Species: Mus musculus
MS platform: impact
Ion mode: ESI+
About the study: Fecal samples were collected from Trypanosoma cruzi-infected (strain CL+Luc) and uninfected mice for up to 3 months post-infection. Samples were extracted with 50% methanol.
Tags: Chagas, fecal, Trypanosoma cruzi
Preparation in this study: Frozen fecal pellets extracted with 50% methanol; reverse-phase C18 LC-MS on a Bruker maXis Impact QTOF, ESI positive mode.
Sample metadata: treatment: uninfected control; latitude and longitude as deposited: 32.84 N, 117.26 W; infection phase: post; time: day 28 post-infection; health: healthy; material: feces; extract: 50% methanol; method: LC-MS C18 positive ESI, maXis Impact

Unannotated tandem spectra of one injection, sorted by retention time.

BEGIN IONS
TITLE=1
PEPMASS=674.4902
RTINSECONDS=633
117.096 100
175.137 74
389.253 79
424.274 64
447.294 92
453.295 64
505.336 74
563.377 79
621.419 80
651.427 67
END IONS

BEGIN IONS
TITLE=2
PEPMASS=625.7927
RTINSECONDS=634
380.248 44
389.253 78
409.270 54
438.290 53
447.294 100
467.311 46
496.332 39
505.335 72
563.377 71
621.418 84
END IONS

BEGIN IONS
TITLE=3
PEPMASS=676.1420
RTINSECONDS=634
117.096 79
389.252 78
419.263 71
424.274 72
447.294 100
477.303 72
505.335 98
563.375 83
621.418 83
651.429 72
END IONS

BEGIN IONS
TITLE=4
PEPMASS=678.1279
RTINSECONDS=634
117.096 6
389.252 6
424.274 6
447.293 8
453.296 6
482.315 5
505.336 6
563.378 6
621.418 6
678.128 100
END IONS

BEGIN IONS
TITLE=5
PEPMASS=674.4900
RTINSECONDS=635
117.096 97
389.252 82
419.262 80
424.273 85
447.294 100
453.295 88
505.337 99
563.378 89
621.418 82
651.429 84
END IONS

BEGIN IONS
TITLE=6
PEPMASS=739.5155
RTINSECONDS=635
115.080 42
117.096 78
157.127 45
175.137 56
505.336 40
679.459 39
735.823 40
736.159 73
736.494 100
737.500 41
END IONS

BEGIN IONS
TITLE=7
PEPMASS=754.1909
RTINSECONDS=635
99.086 47
117.096 100
175.137 66
447.292 50
505.336 59
563.376 47
679.460 54
737.502 47
750.498 54
750.836 50
END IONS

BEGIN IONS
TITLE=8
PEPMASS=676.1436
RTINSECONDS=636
117.096 100
389.254 82
419.264 76
447.295 96
453.296 73
477.305 77
505.336 83
563.377 92
621.420 87
651.430 77
END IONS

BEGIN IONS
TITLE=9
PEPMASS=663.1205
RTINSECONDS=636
117.096 5
389.253 4
433.279 5
438.290 4
447.295 6
491.321 4
505.337 5
563.378 5
621.421 4
663.121 100
END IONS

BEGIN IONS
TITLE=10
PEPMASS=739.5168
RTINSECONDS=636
117.096 100
157.127 57
175.137 78
233.179 51
447.294 65
505.336 51
621.419 57
736.163 75
736.498 82
737.501 58
END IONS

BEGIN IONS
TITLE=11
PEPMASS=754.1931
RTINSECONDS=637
117.096 100
175.137 91
389.252 62
447.296 83
505.335 69
621.422 66
679.461 69
737.502 73
750.500 66
750.834 61
END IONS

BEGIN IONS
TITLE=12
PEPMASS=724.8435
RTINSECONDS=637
99.086 38
117.096 68
157.127 49
175.137 68
233.178 41
447.293 42
721.489 100
721.823 91
722.156 60
722.491 39
END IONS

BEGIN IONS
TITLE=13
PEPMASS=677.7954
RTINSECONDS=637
117.096 5
389.253 4
419.264 4
424.274 4
447.295 5
453.298 4
505.337 5
563.377 4
621.419 4
677.796 100
END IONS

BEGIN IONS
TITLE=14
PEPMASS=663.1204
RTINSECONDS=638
117.096 4
389.254 4
433.279 4
447.295 5
489.324 4
491.321 4
505.336 4
563.379 4
621.420 4
663.121 100
END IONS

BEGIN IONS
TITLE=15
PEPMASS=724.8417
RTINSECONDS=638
117.097 100
157.127 51
175.137 78
233.179 44
447.295 49
497.324 44
505.336 48
679.462 50
721.487 69
721.822 75
END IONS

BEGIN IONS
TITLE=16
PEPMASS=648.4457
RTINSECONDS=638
117.096 5
380.249 6
389.254 8
409.269 7
438.290 5
447.296 9
505.337 9
563.378 7
621.418 8
648.445 100
END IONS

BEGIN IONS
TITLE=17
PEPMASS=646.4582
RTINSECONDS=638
117.096 63
389.253 75
438.289 54
447.296 100
505.337 89
563.377 73
621.419 78
643.437 82
643.774 77
644.106 52
END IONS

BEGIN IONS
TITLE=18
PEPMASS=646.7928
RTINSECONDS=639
117.096 56
389.253 76
409.271 53
438.290 60
447.296 100
467.313 45
505.336 88
563.379 83
621.421 80
643.774 45
END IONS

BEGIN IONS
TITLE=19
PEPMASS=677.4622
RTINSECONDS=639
117.096 6
175.137 4
389.253 4
419.263 4
447.294 5
467.311 4
505.338 5
563.379 4
621.420 5
677.462 100
END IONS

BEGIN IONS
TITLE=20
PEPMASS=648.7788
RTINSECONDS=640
380.249 8
389.253 11
409.271 9
438.291 10
447.296 15
467.312 10
505.336 12
563.378 11
621.420 12
648.780 100
END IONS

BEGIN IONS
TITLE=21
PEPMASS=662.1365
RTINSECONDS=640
117.096 77
389.254 90
431.283 76
433.279 95
447.295 100
491.321 77
505.338 95
563.379 89
607.404 83
621.420 100
END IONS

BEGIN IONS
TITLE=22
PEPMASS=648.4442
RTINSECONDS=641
117.096 5
389.254 7
409.269 5
438.290 6
447.294 9
467.311 6
505.336 7
563.378 7
621.419 7
648.444 100
END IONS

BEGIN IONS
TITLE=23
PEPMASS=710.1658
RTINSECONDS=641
117.096 100
157.127 54
175.137 89
389.252 60
447.294 94
505.334 79
563.378 65
621.420 71
679.459 68
707.145 57
END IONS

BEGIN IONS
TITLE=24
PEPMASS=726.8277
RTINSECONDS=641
117.096 6
389.252 6
438.289 6
439.282 7
447.294 7
468.302 7
505.335 6
621.417 6
679.460 6
726.828 100
END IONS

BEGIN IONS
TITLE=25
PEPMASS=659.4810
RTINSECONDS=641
117.096 77
389.252 71
402.261 68
431.281 71
433.279 74
447.294 100
491.319 69
505.336 89
563.377 75
621.420 72
END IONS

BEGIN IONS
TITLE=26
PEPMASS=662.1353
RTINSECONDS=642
117.096 76
389.251 84
431.281 70
433.279 84
447.295 100
460.303 72
505.337 83
563.376 69
607.402 73
621.417 77
END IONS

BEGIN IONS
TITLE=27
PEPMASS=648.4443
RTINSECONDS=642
389.253 6
409.270 5
438.291 6
447.295 9
467.311 5
496.331 4
505.336 7
563.378 7
621.419 7
648.445 100
END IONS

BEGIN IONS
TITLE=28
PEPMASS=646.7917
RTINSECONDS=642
117.096 45
380.249 44
389.254 82
409.269 57
438.291 63
447.295 100
467.311 54
505.336 88
563.378 85
621.418 87
END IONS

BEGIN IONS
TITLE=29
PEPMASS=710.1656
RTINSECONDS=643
117.096 100
175.137 85
389.252 65
446.287 65
447.294 91
505.337 87
563.377 83
621.419 89
679.461 85
695.456 66
END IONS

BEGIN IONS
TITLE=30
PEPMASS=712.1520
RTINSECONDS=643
117.096 5
389.254 5
447.294 7
475.310 5
504.329 5
505.336 6
563.378 5
621.420 6
679.461 6
712.153 100
END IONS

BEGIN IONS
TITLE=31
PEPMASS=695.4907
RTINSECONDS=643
117.096 100
175.138 69
419.265 77
447.294 83
477.305 65
505.337 85
563.378 69
621.419 80
679.461 89
692.471 89
END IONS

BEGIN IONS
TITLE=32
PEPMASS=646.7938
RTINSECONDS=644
117.096 45
380.250 44
389.255 80
409.270 57
438.291 59
447.296 100
467.313 54
505.336 90
563.379 81
621.421 93
END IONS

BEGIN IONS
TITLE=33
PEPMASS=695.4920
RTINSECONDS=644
117.096 100
175.137 84
389.254 76
419.262 68
424.276 81
447.295 95
505.338 80
563.378 69
621.422 91
679.460 80
END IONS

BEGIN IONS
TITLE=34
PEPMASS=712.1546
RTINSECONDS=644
117.096 5
446.290 6
447.295 8
475.311 6
504.331 6
505.336 6
563.378 5
621.421 6
679.462 6
712.154 100
END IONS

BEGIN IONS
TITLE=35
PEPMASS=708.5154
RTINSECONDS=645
117.096 96
175.137 71
389.254 70
446.289 73
447.295 100
505.336 94
563.378 83
621.420 73
679.462 77
706.477 72
END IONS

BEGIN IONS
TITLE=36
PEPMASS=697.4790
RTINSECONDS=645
117.097 7
389.254 6
424.276 6
438.291 6
447.296 7
453.296 8
482.319 7
505.339 7
679.464 7
697.479 100
END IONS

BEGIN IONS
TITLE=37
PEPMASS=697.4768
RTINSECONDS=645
117.096 6
419.262 6
424.274 7
438.291 6
447.294 7
453.295 7
482.316 7
505.335 6
679.460 7
697.477 100
END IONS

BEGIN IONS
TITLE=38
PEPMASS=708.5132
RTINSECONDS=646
117.095 89
389.251 81
447.293 100
504.330 71
505.334 85
563.376 78
621.419 72
679.460 85
706.140 72
706.473 80
END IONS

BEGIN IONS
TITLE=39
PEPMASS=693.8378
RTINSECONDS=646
117.096 100
389.253 77
419.263 71
424.275 75
447.294 91
453.295 83
505.336 84
621.419 81
651.428 76
679.460 82
END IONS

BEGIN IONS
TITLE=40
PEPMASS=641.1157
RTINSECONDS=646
117.096 56
175.137 51
389.254 87
409.270 48
438.291 56
447.294 100
467.311 52
505.335 96
563.377 83
621.419 67
END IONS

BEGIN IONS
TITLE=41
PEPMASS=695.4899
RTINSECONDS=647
117.096 100
175.137 76
389.252 71
447.294 95
453.295 73
505.336 86
563.378 74
621.419 73
651.429 74
679.459 88
END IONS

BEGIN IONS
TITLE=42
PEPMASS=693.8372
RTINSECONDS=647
117.096 89
389.254 83
419.263 76
424.274 82
447.294 100
453.295 80
482.315 82
505.336 78
621.418 78
679.461 80
END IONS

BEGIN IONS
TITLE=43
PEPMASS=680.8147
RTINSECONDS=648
117.095 67
389.252 58
433.281 62
447.294 66
677.458 100
677.709 93
677.796 71
677.960 72
678.458 69
678.701 71
END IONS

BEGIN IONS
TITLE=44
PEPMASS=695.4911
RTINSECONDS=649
117.096 94
389.253 70
419.264 73
424.276 69
447.294 100
477.305 69
505.337 82
563.377 71
621.419 84
679.464 77
END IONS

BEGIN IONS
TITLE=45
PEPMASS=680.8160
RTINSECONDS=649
117.096 100
175.138 81
389.253 83
447.295 98
505.338 99
563.378 90
621.420 86
665.445 88
677.457 92
677.710 83
END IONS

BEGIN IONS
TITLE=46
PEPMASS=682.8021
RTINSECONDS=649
117.096 6
431.282 8
433.279 6
438.292 7
447.296 8
460.303 7
505.337 6
621.421 7
679.460 7
682.803 100
END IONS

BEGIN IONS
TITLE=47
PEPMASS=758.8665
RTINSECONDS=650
117.096 100
157.126 57
175.137 94
233.178 61
505.336 55
679.462 64
737.505 56
755.176 61
755.506 88
755.846 69
END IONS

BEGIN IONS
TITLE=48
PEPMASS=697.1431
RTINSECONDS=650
117.096 4
389.252 3
424.276 4
447.295 5
453.297 4
482.318 4
505.337 4
621.419 4
679.463 4
697.143 100
END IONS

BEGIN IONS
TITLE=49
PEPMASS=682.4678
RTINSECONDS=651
117.096 4
431.282 4
447.295 6
460.304 4
505.336 4
563.379 4
621.421 4
665.446 4
679.461 5
682.468 100
END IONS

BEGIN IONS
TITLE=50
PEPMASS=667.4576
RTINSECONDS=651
117.096 7
389.253 10
409.271 8
438.290 8
447.295 11
467.313 8
505.336 9
563.380 8
621.420 10
667.457 100
END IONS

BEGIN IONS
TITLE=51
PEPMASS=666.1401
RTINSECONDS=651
389.253 53
409.269 52
438.291 53
447.295 78
505.337 67
563.377 62
621.417 64
662.787 70
663.120 100
663.455 64
END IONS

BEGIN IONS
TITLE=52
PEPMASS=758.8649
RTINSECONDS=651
99.086 51
117.096 100
157.127 58
175.137 86
447.295 62
461.296 57
621.419 52
679.462 56
737.503 54
755.504 52
END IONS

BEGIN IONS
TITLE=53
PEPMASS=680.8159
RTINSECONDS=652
117.096 93
175.137 71
389.253 76
433.279 85
447.295 100
505.338 82
563.378 85
607.406 69
621.420 82
665.445 81
END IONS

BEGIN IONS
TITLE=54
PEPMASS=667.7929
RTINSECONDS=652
117.096 6
389.254 7
409.270 7
438.291 7
447.295 10
467.311 6
505.337 8
563.377 7
621.419 8
667.792 100
END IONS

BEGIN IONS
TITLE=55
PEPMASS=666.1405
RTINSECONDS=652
117.096 53
389.253 73
409.269 52
438.291 65
447.295 100
467.311 62
505.336 83
563.378 79
621.421 83
663.123 53
END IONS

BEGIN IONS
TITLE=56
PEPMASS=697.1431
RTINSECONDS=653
117.096 4
389.253 3
424.273 5
447.296 5
453.296 4
505.336 4
563.379 4
621.420 3
679.462 4
697.144 100
END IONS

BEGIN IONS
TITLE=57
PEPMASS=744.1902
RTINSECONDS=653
117.096 100
157.126 51
175.137 72
439.280 60
497.322 50
505.336 59
563.379 56
737.503 60
740.495 62
740.835 49
END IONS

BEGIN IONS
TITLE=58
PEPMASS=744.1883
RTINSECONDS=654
117.096 100
175.136 92
447.295 77
468.301 60
505.336 79
563.379 66
621.420 62
679.460 69
737.502 66
739.485 63
END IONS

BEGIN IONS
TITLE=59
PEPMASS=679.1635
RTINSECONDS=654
117.096 88
389.252 77
431.283 88
433.278 77
447.293 100
460.303 80
505.336 89
563.378 82
621.420 82
665.445 82
END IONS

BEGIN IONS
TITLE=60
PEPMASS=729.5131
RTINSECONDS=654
117.096 100
175.137 81
389.253 62
447.293 79
475.308 57
505.336 68
563.377 61
621.420 60
679.463 68
726.489 60
END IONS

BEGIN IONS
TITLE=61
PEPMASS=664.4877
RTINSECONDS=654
380.249 52
389.253 70
409.269 66
438.290 70
447.294 100
467.311 68
496.331 54
505.336 75
563.377 77
621.419 79
END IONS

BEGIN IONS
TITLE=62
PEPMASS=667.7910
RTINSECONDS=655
389.254 6
409.270 6
438.290 6
447.295 8
467.311 6
496.332 5
505.336 7
563.378 6
621.419 7
667.792 100
END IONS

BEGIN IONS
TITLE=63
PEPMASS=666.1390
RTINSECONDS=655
117.096 51
389.253 79
409.269 66
438.290 70
447.295 100
467.311 64
496.332 48
505.336 93
563.377 87
621.419 84
END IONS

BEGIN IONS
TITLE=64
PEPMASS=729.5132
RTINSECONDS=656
117.096 100
175.137 70
389.253 57
446.287 64
447.293 74
504.329 70
505.335 80
563.377 58
621.418 63
679.462 59
END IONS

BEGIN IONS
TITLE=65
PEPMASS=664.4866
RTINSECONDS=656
380.249 45
389.254 79
409.269 61
438.291 68
447.294 100
467.311 65
496.331 58
505.336 83
563.377 78
621.419 80
END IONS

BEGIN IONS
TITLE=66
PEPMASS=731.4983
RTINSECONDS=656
117.096 5
389.253 5
438.291 5
446.287 5
447.293 6
475.309 6
504.331 6
505.334 5
679.457 5
731.500 100
END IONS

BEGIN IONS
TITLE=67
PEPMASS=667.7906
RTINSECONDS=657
380.247 4
389.252 6
409.270 6
438.290 6
447.295 8
467.310 5
505.335 7
563.376 6
621.419 7
667.791 100
END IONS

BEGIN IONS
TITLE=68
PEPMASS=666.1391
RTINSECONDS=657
117.096 58
389.253 77
409.269 64
438.290 67
447.294 100
467.311 61
496.332 51
505.335 89
563.377 81
621.419 91
END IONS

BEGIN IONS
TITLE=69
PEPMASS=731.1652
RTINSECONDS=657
117.096 5
175.137 4
417.267 4
446.287 4
447.293 4
475.307 4
505.335 4
621.419 4
679.462 4
731.165 100
END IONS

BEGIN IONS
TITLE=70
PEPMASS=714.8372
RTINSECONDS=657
117.096 100
175.137 78
424.274 70
447.294 67
477.306 66
505.334 68
621.419 71
667.790 68
679.463 69
709.471 67
END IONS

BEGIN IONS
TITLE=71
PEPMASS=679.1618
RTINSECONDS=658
117.096 96
175.137 82
402.263 81
409.268 80
431.281 82
447.294 100
460.303 94
491.319 77
505.336 82
665.445 81
END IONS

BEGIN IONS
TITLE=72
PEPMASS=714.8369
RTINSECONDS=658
117.096 100
175.137 86
389.252 83
447.294 91
453.296 84
467.310 84
482.316 81
563.378 91
679.459 84
709.472 81
END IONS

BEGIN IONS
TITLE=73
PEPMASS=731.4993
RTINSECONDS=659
117.096 5
417.267 5
438.290 5
446.288 7
447.292 6
475.308 6
504.329 6
563.377 6
679.459 5
731.500 100
END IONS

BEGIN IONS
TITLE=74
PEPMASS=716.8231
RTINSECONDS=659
389.253 6
424.276 6
447.293 7
453.295 6
467.310 6
482.315 7
505.336 6
679.461 6
709.471 6
716.824 100
END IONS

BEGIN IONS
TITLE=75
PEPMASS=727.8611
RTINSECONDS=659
117.096 100
175.136 84
389.254 76
417.268 78
446.288 76
447.294 95
475.309 75
563.375 80
621.418 75
679.461 79
END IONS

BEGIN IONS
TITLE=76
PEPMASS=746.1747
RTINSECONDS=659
117.096 8
409.270 7
410.261 7
439.282 7
447.294 7
467.311 7
526.346 7
679.459 7
737.501 7
746.175 100
END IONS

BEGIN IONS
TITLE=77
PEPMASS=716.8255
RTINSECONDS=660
117.096 6
424.275 7
438.291 6
447.296 6
453.296 7
467.311 5
482.318 6
505.338 5
709.472 5
716.826 100
END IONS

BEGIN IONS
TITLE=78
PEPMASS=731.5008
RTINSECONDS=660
389.253 6
446.287 6
447.294 6
475.309 6
504.329 6
505.335 6
533.351 6
621.421 6
679.461 5
731.501 100
END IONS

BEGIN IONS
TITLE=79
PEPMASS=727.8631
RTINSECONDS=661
117.096 90
409.271 84
447.293 93
475.308 82
504.331 87
505.335 100
621.421 85
679.461 79
701.816 78
725.492 84
END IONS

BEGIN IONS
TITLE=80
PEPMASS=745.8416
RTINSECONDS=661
117.096 7
439.283 5
447.294 7
468.302 5
497.326 6
555.364 5
679.463 6
681.441 5
737.502 6
745.842 100
END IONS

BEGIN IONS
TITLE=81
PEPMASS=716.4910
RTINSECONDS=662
117.096 4
424.274 4
438.292 4
447.295 4
453.296 5
482.317 4
505.336 4
511.339 4
679.462 4
716.491 100
END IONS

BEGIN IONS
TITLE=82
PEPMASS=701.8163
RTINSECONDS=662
117.096 5
389.256 5
409.270 5
431.283 4
438.291 5
447.295 5
460.303 5
505.337 5
679.463 5
701.816 100
END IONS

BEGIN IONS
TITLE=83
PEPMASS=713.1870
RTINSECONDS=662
117.096 91
395.254 84
424.275 99
438.291 82
447.296 100
453.296 86
482.317 86
511.339 82
621.419 79
709.474 81
END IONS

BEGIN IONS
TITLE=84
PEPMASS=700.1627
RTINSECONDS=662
117.096 100
389.254 68
431.283 78
447.296 73
460.305 76
489.328 74
505.336 81
621.421 72
679.461 76
697.144 87
END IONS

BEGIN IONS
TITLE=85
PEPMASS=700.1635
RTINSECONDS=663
117.096 100
175.137 66
389.254 72
433.280 65
447.295 84
505.337 80
563.378 66
621.418 71
665.447 75
679.462 69
END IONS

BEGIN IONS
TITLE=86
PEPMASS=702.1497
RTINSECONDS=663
117.096 7
389.253 6
409.269 6
431.283 7
438.291 7
447.295 7
460.304 8
489.324 7
505.337 6
702.150 100
END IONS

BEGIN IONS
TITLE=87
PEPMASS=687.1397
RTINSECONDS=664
409.272 9
438.292 11
447.296 11
467.310 9
505.336 8
667.460 23
667.793 20
668.126 9
679.461 9
687.141 100
END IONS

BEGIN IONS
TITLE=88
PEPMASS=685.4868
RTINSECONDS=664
438.290 18
447.297 19
621.419 18
667.456 29
667.793 20
682.134 50
682.202 18
682.467 100
682.804 49
683.135 24
END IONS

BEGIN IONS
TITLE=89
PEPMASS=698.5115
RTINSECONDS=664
117.096 89
409.270 89
431.282 82
433.281 83
438.292 86
447.296 100
460.304 86
489.324 87
505.337 77
679.463 83
END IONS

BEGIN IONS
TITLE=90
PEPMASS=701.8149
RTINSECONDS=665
389.254 5
409.270 4
431.282 5
438.291 5
447.295 5
460.305 5
467.313 4
489.325 4
679.462 4
701.816 100
END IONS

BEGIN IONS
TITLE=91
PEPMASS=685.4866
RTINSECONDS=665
389.253 32
438.291 38
447.295 43
505.337 37
563.379 33
621.422 35
679.461 41
682.132 59
682.465 100
682.803 55
END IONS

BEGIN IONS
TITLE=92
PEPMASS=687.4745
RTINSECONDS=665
389.253 11
409.270 11
438.290 16
447.295 14
467.312 12
621.421 12
667.457 13
667.792 12
679.462 14
687.474 100
END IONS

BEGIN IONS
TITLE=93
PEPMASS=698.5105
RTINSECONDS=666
117.096 94
409.270 76
431.282 90
433.280 82
438.291 84
447.294 100
460.304 87
489.323 83
621.419 80
679.463 99
END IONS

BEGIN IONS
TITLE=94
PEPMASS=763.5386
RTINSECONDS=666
99.086 48
117.096 100
175.137 52
233.178 41
505.335 40
526.344 40
679.459 41
737.504 42
760.182 48
760.519 51
END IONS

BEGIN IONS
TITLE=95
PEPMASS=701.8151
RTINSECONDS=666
117.096 5
389.253 4
409.269 4
431.281 5
438.290 4
447.295 4
460.304 4
489.324 4
505.336 4
701.815 100
END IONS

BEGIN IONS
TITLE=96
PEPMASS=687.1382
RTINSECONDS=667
389.253 7
409.270 7
438.291 8
447.295 8
467.311 7
496.332 7
563.380 7
621.420 7
679.461 8
687.139 100
END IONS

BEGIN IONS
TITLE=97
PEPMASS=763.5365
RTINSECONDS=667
117.096 100
157.126 56
175.137 75
233.178 54
447.293 48
497.322 54
563.375 49
679.462 47
737.504 53
760.181 61
END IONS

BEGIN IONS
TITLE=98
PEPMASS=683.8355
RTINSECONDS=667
389.253 79
409.271 84
438.291 90
447.295 100
467.311 82
496.332 69
505.336 85
563.377 78
621.419 78
679.461 93
END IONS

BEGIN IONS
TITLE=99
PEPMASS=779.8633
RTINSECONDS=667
117.096 5
151.089 4
175.137 5
432.273 5
447.295 4
467.311 4
490.315 5
519.336 5
606.399 4
779.865 100
END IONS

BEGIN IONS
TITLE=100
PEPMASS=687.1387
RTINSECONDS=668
389.253 7
409.269 6
438.291 7
447.294 8
467.311 8
505.335 7
563.377 7
621.420 6
679.461 8
687.139 100
END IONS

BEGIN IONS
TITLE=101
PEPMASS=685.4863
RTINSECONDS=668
389.253 75
409.270 67
438.291 77
447.294 99
467.312 78
496.331 67
505.336 82
563.377 82
621.420 88
679.462 100
END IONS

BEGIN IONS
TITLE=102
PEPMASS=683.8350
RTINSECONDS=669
389.254 81
409.270 75
438.291 82
447.295 100
467.310 77
496.332 68
505.337 83
563.377 73
621.419 80
679.461 90
END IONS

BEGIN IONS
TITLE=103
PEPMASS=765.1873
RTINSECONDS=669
117.096 4
175.136 3
410.260 3
439.281 4
447.293 3
468.301 4
505.334 4
526.344 3
737.504 4
765.189 100
END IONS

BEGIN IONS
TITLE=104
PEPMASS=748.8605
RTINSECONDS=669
117.095 100
175.137 82
233.179 59
389.251 61
447.294 72
475.309 61
505.336 65
679.462 55
737.504 55
745.508 53
END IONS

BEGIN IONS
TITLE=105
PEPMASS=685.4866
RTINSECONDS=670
389.253 67
409.269 67
438.290 77
447.295 100
467.310 70
496.332 60
505.335 87
563.378 72
621.419 86
679.461 90
END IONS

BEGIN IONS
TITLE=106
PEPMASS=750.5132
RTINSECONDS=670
117.096 5
175.137 4
409.270 4
417.266 4
446.288 5
447.294 4
475.308 4
504.332 3
505.333 4
750.513 100
END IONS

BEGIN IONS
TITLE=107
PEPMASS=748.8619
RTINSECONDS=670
117.096 97
157.127 82
175.137 100
446.286 88
447.294 89
505.337 71
563.377 67
621.419 79
679.461 84
737.502 78
END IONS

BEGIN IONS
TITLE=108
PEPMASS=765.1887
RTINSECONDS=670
117.096 5
438.289 5
439.279 4
447.294 5
468.302 4
496.331 4
497.324 4
555.366 4
737.504 4
765.188 100
END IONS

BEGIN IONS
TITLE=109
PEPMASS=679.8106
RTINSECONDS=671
117.096 85
175.137 74
389.253 80
409.269 66
438.290 68
447.296 100
467.311 68
505.336 98
563.378 94
621.421 82
END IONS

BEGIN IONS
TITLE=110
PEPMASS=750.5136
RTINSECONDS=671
117.096 4
175.137 4
389.253 4
446.289 5
447.295 4
475.308 4
504.330 4
505.335 4
679.462 4
750.514 100
END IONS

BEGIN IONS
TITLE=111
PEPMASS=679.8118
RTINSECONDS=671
117.096 79
175.137 59
389.254 66
409.270 64
438.290 60
447.294 100
467.311 50
505.337 86
563.377 86
621.421 70
END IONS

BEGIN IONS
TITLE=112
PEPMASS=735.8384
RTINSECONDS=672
117.096 6
424.274 5
447.295 5
453.295 6
467.311 5
511.337 5
686.803 5
687.137 7
687.477 6
735.839 100
END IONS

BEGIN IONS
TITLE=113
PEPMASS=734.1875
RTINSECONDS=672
117.096 89
175.137 65
419.263 59
447.296 65
453.296 62
686.804 100
687.139 98
687.478 61
731.164 79
731.502 58
END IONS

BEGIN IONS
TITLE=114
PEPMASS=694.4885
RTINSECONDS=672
117.096 61
175.137 58
389.254 40
447.295 50
505.339 45
679.465 44
691.973 52
692.223 86
692.467 100
692.720 40
END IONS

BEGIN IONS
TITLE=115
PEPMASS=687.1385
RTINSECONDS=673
389.253 5
409.269 6
438.290 6
447.294 6
467.311 6
505.335 5
563.377 5
621.420 6
679.461 7
687.139 100
END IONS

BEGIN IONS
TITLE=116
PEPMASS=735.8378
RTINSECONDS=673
117.096 6
409.270 4
424.275 5
438.290 4
447.295 4
453.295 5
482.318 4
621.419 4
687.137 6
735.838 100
END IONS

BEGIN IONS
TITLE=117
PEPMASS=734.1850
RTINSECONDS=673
117.096 86
175.137 71
424.273 66
438.289 67
447.295 65
453.294 69
679.462 63
686.805 77
687.140 100
687.473 62
END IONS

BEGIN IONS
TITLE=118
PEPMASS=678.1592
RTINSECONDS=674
117.096 80
389.253 82
409.271 74
438.290 87
447.294 100
467.310 77
505.335 90
563.379 70
674.699 83
674.951 94
END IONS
